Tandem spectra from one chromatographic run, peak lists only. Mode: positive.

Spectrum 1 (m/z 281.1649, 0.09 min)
ProductMz	Int.
151.027	100
150.026	77
149.023	53
281.164	31
207.092	18
206.088	9
205.085	5
121.029	4
122.033	3
123.032	3

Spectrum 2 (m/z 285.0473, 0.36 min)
ProductMz	Int.
179.040	100
177.042	71
152.058	41
153.059	40
71.038	28
88.065	26
267.114	14
142.085	12
201.123	10
249.154	9
155.033	9
90.060	8
225.153	8
73.036	8
143.061	8
229.097	7
232.049	7
268.158	7
239.084	6
126.041	6
105.093	6
217.118	6
141.066	6
221.151	5
267.199	5
147.115	5
267.238	5
249.199	5

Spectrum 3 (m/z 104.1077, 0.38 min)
ProductMz	Int.
104.106	100
60.083	46
58.067	32
59.074	3

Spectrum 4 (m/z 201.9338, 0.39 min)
ProductMz	Int.
201.935	100
142.990	12
136.937	5
100.079	5
185.116	4
104.109	3
160.094	3
167.109	2
100.972	1
124.027	1

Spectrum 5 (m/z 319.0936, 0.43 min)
ProductMz	Int.
138.938	100
136.940	68
319.097	58
220.941	54
236.916	32
218.943	31
234.916	10
220.901	6
122.925	4
274.909	4

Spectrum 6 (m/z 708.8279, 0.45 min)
ProductMz	Int.
610.849	100
708.827	79
512.873	76
332.894	53
234.917	44
316.920	44
414.895	42
136.940	14
528.846	13
218.943	12
430.874	7
626.825	3

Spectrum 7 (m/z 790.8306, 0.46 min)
ProductMz	Int.
790.828	100
605.542	91
610.849	49
594.877	48
316.919	43
512.872	37
692.853	32
496.898	32
332.893	29
414.897	25
234.916	16
218.943	9
398.923	8
136.939	6
300.943	5
528.851	4
692.747	3
430.872	3
626.844	2
632.768	2
332.806	2
730.707	2

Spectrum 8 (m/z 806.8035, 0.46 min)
ProductMz	Int.
806.810	100
610.852	57
512.877	47
332.892	43
528.844	25
414.897	24
234.916	23
316.920	22
708.827	21
626.845	14
626.820	13
430.871	12
512.785	8
136.939	7
746.751	6
746.958	4
550.825	4
776.741	4
218.942	3
746.800	3
708.738	3
746.708	3
776.886	3
709.004	3
332.815	3
610.760	2
708.767	2
708.703	2

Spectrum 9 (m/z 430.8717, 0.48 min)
ProductMz	Int.
332.891	100
234.915	93
136.939	64
430.869	29
318.119	3
333.122	3
333.156	3

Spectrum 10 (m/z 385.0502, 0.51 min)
ProductMz	Int.
385.054	100
136.941	43
325.028	29
303.050	25
303.100	21
303.123	9
218.945	6
302.901	6
300.954	6
176.873	6
234.915	6
220.937	6
303.144	4
59.062	4
204.925	4
286.793	4
287.074	4
144.931	4
317.111	3
368.393	3
286.925	3
349.278	3
284.972	3
367.225	2
367.346	2
205.013	2
303.027	2
303.079	2

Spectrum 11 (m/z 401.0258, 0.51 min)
ProductMz	Int.
401.029	100
319.097	78
136.939	67
341.006	33
303.055	25
303.101	25
138.937	15
340.889	11
345.140	9
176.872	8
302.946	8
302.911	7
160.901	6
300.955	6
317.117	5
303.132	5
289.082	5
122.926	5
345.162	5
236.923	5
316.936	5
221.041	5
318.889	4
220.939	4
384.183	3
383.045	3
345.029	3
219.169	3

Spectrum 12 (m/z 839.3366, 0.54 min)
ProductMz	Int.
453.167	100
425.136	51
839.340	14

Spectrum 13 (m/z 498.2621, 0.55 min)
ProductMz	Int.
438.202	100
457.144	32
438.175	28
372.979	17
283.171	17
112.086	15
481.365	14
481.168	13
111.089	13
437.210	12
372.968	9
480.161	8
463.356	8
480.181	5
439.194	5
177.113	5
136.948	4
119.080	4
133.089	3
481.322	3
439.209	2
437.192	2
409.337	2
83.068	2

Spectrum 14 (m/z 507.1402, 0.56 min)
ProductMz	Int.
425.135	100
507.135	12
409.164	3

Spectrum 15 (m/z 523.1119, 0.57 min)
ProductMz	Int.
425.134	100
523.105	12
455.170	5

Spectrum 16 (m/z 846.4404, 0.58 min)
ProductMz	Int.
415.210	100
432.236	59
846.438	23
119.085	14
281.138	12
135.080	5
397.200	4
295.117	4

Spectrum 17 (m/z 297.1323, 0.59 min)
ProductMz	Int.
133.064	100
297.134	57
149.023	56
150.027	52
280.164	21
206.089	15
105.071	13
279.119	10
205.087	6
279.195	5
279.164	4
151.082	4
279.105	4
79.058	4
129.055	3
121.029	3
227.190	3
91.054	3
206.101	2
107.087	2
122.035	2
279.220	2
85.038	2
103.053	2
196.093	2
121.101	2

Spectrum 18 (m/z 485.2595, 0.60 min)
ProductMz	Int.
485.264	100
71.062	34
425.119	7
284.183	5
424.995	3
283.175	3
468.347	2
450.352	2
124.990	2
427.138	1
177.113	1
185.014	1

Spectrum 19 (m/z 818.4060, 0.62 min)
ProductMz	Int.
415.211	100
432.238	60
818.413	38
387.181	29
404.206	20
119.086	8
281.137	5
633.579	2
267.123	2
135.079	2

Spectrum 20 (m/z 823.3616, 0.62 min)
ProductMz	Int.
437.194	100
823.368	48
409.162	27
453.172	4

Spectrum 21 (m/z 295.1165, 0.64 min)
ProductMz	Int.
133.064	100
295.113	61
277.214	42
249.220	15
277.105	13
221.109	9
105.072	7
151.071	7
149.022	7
107.084	6
278.174	6
162.097	5
277.235	5
97.029	4
91.057	4
109.033	3
136.933	3
222.116	3
241.205	3
161.096	3

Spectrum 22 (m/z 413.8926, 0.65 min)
ProductMz	Int.
397.203	100
119.089	73
263.123	57
397.066	30
88.115	24
135.082	12
134.067	12
120.089	11
119.076	11
279.123	8

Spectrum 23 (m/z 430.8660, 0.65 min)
ProductMz	Int.
297.132	100
133.064	92
279.123	28
415.210	12
119.085	8
413.197	8
415.235	7
329.016	6
105.068	5
414.204	4
69.033	4
107.089	4
280.124	4
147.066	3
397.203	3
135.077	3
135.087	3
111.041	2
129.050	2

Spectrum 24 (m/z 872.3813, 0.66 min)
ProductMz	Int.
457.170	100
456.169	99
872.383	80
455.165	73
458.172	43
687.625	26
454.168	16
415.211	15
441.206	12
432.236	9
458.231	8
453.168	7
575.503	4

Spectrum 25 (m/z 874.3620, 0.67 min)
ProductMz	Int.
874.354	100
460.264	84
689.640	37
415.209	28
443.206	18
432.238	9
575.507	5
119.086	4
459.179	3
459.243	2
281.138	2
601.542	2

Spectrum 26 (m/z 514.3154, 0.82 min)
ProductMz	Int.
514.316	100
100.113	19
454.164	19
415.209	18
119.086	8
497.376	4
453.164	3
371.229	3
380.114	2
135.080	2
379.109	1
133.085	1
83.089	1
215.038	1
185.012	1
320.089	1
281.143	1
290.078	1
177.112	1
275.062	1
229.057	1
289.077	1
413.208	1
245.029	1
124.995	1
89.059	1
497.352	1
233.052	1

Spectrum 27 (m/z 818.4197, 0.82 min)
ProductMz	Int.
387.191	100
818.423	47
415.209	44
404.218	30
633.581	13
432.240	13
331.131	9
119.086	5
801.392	3
252.132	2
135.083	2

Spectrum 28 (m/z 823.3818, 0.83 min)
ProductMz	Int.
437.193	100
823.379	70
409.173	26
455.171	4
453.168	3

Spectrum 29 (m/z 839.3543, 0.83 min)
ProductMz	Int.
453.167	100
425.144	57
839.354	44
455.164	4
454.174	3
424.165	2

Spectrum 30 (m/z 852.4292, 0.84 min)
ProductMz	Int.
437.193	100
438.197	98

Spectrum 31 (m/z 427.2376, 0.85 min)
ProductMz	Int.
427.234	100
59.063	25
410.315	6
119.084	2
283.181	2
284.169	1
177.108	1
344.984	1
382.293	1
367.092	1
89.059	1
325.203	1
159.083	1
133.086	1

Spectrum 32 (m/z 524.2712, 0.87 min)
ProductMz	Int.
451.162	100
395.100	15
331.129	9
507.224	9
433.150	7
387.193	7
377.088	4

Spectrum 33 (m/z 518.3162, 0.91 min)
ProductMz	Int.
518.312	100
415.210	92
501.285	65
119.086	32
135.081	10
281.136	5
103.087	4
483.364	4
297.129	4
104.108	3
165.076	3
295.115	3
436.180	2
129.056	2
184.073	2
104.070	2
133.063	2
397.197	2
102.126	2
367.212	2
501.215	2

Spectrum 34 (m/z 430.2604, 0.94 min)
ProductMz	Int.
430.256	100
133.065	67
251.128	55
413.198	34
88.113	24
279.124	15
385.207	7
263.129	5
119.087	4
115.073	4
105.068	3
133.103	3
395.190	2
263.119	2
159.077	2
111.043	2
135.084	2
395.304	2
367.191	1
120.090	1

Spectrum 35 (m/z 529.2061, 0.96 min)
ProductMz	Int.
473.146	100
529.209	56
409.178	16
59.063	2
115.085	2

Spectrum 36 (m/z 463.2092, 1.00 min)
ProductMz	Int.
463.207	100
59.063	11
422.179	6
433.178	5
381.109	5
403.223	4
428.264	3
380.953	3
257.035	2
227.027	2
365.148	2
433.196	2
120.088	2
418.222	1
320.937	1
402.939	1
301.136	1
257.174	1
418.208	1
342.003	1
298.950	1
430.081	1
427.238	1
185.111	1
403.256	1
353.187	1
341.028	1
119.085	1

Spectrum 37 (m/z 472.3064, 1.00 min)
ProductMz	Int.
88.112	100
427.208	52
455.224	21
119.083	19
283.272	13
437.230	12
412.103	12
74.098	11
133.066	10
427.226	10
153.088	10
455.328	8
251.128	8
414.232	6
88.077	5
303.144	5
293.143	5
59.062	4
395.194	4
97.071	4
159.112	4
147.082	4
321.178	3
138.128	3
261.217	3
109.099	3
145.106	2
133.059	2

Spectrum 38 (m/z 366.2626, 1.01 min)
ProductMz	Int.
88.113	100
366.263	28
279.097	5

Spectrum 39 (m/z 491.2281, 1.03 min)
ProductMz	Int.
491.231	100
59.062	14
431.225	2
409.196	1
432.244	1
409.165	1
283.101	1
474.228	1
473.275	1
456.246	1
119.086	1
286.242	1
340.179	1
432.225	1
417.195	1
285.243	1

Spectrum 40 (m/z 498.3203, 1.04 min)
ProductMz	Int.
498.327	100
102.129	37
481.368	17
283.175	13
481.178	12
372.974	11
186.221	10
438.204	10
425.116	8
230.251	8
438.186	6
133.087	6
309.297	6
481.394	5
481.153	5
265.145	4
119.087	3
101.107	3
133.063	3
177.107	3
89.065	3
220.109	2
481.334	2
463.103	2
463.294	2
481.248	2
390.994	2
239.152	2

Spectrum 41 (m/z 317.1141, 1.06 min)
ProductMz	Int.
317.113	100
282.250	42
300.260	28
281.248	8
264.242	6
256.965	5
246.228	5
299.254	3
263.238	3
133.101	2
257.269	2
141.128	2
240.202	2
95.085	1
123.117	1
71.087	1
254.246	1
57.071	1
109.099	1
97.100	1
236.243	1
98.977	1
81.070	1
256.264	1
148.117	1
213.239	1
147.113	1
83.086	1

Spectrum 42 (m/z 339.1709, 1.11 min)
ProductMz	Int.
339.174	100
283.111	92
227.046	55
256.963	21
129.069	18
158.995	12
321.212	10
321.267	9
59.063	8
219.020	8
256.126	6
209.039	5
98.977	5
134.066	4
128.066	4
147.087	3
133.059	3
187.113	3
171.023	2
278.950	2
278.965	2
279.045	2
147.122	2
254.944	2
143.054	2
127.053	2
218.924	2
213.047	2

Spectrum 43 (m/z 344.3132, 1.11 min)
ProductMz	Int.
327.079	100
327.005	32
344.317	17
98.983	16
250.997	14
327.258	13
174.990	12
295.224	12
295.241	7
327.211	6
277.211	6
228.096	5
88.114	5
327.198	5
215.020	4
309.275	4
251.052	4
262.979	4
233.036	4
327.285	3
253.210	3
291.263	3
152.058	3
267.230	3
161.097	2
85.030	2

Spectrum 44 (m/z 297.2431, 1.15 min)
ProductMz	Int.
149.023	100
150.027	90
297.247	67
280.163	55
279.232	42
206.091	27
205.087	16
133.060	6
211.100	6
57.074	5
95.086	4
261.217	4
88.022	4
121.024	4
243.213	4
233.230	4
135.116	4
116.052	3
280.258	3
127.114	3
109.105	3
179.139	2
119.080	2
81.068	2
107.086	2
241.140	2
237.209	2
236.948	2

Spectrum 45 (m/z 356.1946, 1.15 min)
ProductMz	Int.
339.172	100
283.109	66
227.044	42
339.245	13
145.098	10
129.070	10
189.131	10
321.284	9
321.245	6
171.116	5
133.063	4
205.122	4
88.112	3
253.138	3
209.035	3
147.082	3
249.178	2

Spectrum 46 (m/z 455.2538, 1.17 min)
ProductMz	Int.
455.250	100
59.063	34
314.238	2
119.086	1
414.262	1

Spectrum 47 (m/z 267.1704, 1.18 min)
ProductMz	Int.
98.984	100
155.048	37
211.107	29
164.956	15
249.213	9
80.976	5
227.190	5
133.063	4
225.154	3
249.122	3
222.907	2
139.071	2

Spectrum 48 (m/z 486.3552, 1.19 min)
ProductMz	Int.
486.354	100
88.113	35
441.220	9
119.086	8
469.257	7
399.245	4
469.354	4
335.187	4
451.337	3
427.240	3
314.274	3
441.241	3
133.071	2
469.371	2
71.063	2
393.245	2
468.268	1
451.244	1
100.112	1
59.066	1
283.171	1
441.332	1
397.209	1
363.304	1
349.233	1
451.351	1
399.229	1
173.135	1

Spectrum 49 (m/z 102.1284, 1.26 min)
ProductMz	Int.
60.047	100
102.128	67
60.083	18
58.068	2

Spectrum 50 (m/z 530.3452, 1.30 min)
ProductMz	Int.
389.267	100
88.112	81
59.065	9
269.222	7
119.087	7
470.192	6
513.307	5
413.195	5
157.048	5
177.155	4
203.174	4
470.155	4
103.041	4
249.116	4
528.608	4
415.208	4
133.065	4
330.284	3
135.080	3
513.266	3
455.189	3
387.286	3
203.183	2
133.106	2

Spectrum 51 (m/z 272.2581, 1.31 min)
ProductMz	Int.
272.256	100
212.236	52
255.230	15
87.044	8
237.219	6
254.254	5
230.252	5
255.196	4
237.146	3
219.138	2
255.124	2
83.085	2
135.120	2
237.181	1
240.197	1
58.067	1
219.169	1
214.148	1
59.063	1
255.178	1
119.087	1

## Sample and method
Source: Mus musculus
Treatment: high-fat diet plus streptozotocin
Strain: C57BL/6
Material: sciatic nerve
Time: 16 weeks of age
Data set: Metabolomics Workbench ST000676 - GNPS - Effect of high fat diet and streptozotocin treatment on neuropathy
